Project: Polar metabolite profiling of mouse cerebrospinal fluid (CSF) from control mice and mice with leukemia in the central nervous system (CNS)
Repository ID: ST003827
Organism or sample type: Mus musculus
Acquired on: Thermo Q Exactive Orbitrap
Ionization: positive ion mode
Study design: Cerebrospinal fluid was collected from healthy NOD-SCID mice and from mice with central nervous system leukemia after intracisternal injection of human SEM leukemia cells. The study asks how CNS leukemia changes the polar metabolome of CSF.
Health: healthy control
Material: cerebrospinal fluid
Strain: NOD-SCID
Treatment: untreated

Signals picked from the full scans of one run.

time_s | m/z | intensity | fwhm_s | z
5 | 74.096 | 1.3e8 | 12 | -
13 | 74.096 | 9.6e7 | 4 | -
17 | 74.096 | 8.9e7 | 18 | -
23 | 144.982 | 2.7e6 | 93 | -
35 | 74.096 | 7.3e7 | 7 | -
55 | 74.096 | 5.4e7 | 6 | -
61 | 74.096 | 5.1e7 | 11 | -
67 | 74.096 | 4.4e7 | 7 | -
74 | 74.096 | 4.9e7 | 8 | 1
80 | 74.096 | 4.6e7 | 29 | -
90 | 122.081 | 1.9e7 | 54 | -
100 | 434.779 | 5.9e6 | 13 | 2
100 | 290.188 | 4.9e6 | 10 | 3
100 | 350.206 | 3.2e6 | 11 | 2
101 | 300.198 | 8.8e6 | 10 | 2
101 | 384.771 | 5.7e6 | 13 | 2
101 | 256.850 | 3.9e6 | 10 | 3
103 | 74.096 | 2.4e7 | 6 | -
103 | 399.250 | 1.0e7 | 14 | 1
105 | 488.300 | 9.3e6 | 14 | 1
105 | 293.190 | 9.2e6 | 16 | 2
105 | 388.211 | 6.3e6 | 16 | 1
105 | 391.072 | 3.7e6 | 6 | -
105 | 472.339 | 3.5e6 | 11 | 1
106 | 449.347 | 6.7e7 | 14 | 1
106 | 380.190 | 4.2e6 | 14 | 1
109 | 393.285 | 5.5e7 | 16 | 1
109 | 421.316 | 3.3e7 | 13 | 1
109 | 442.036 | 2.3e7 | 11 | 1
109 | 376.258 | 2.3e7 | 16 | 1
109 | 446.992 | 1.6e7 | 11 | 1
109 | 474.008 | 1.2e7 | 11 | 1
109 | 352.159 | 7.4e6 | 13 | 1
109 | 267.171 | 7.2e6 | 14 | 1
109 | 870.994 | 5.1e6 | 13 | 1
109 | 470.068 | 4.9e6 | 16 | 1
109 | 502.040 | 4.1e6 | 16 | 1
109 | 343.153 | 3.8e6 | 16 | 1
109 | 585.373 | 3.7e6 | 14 | -
109 | 630.404 | 3.2e6 | 17 | 1
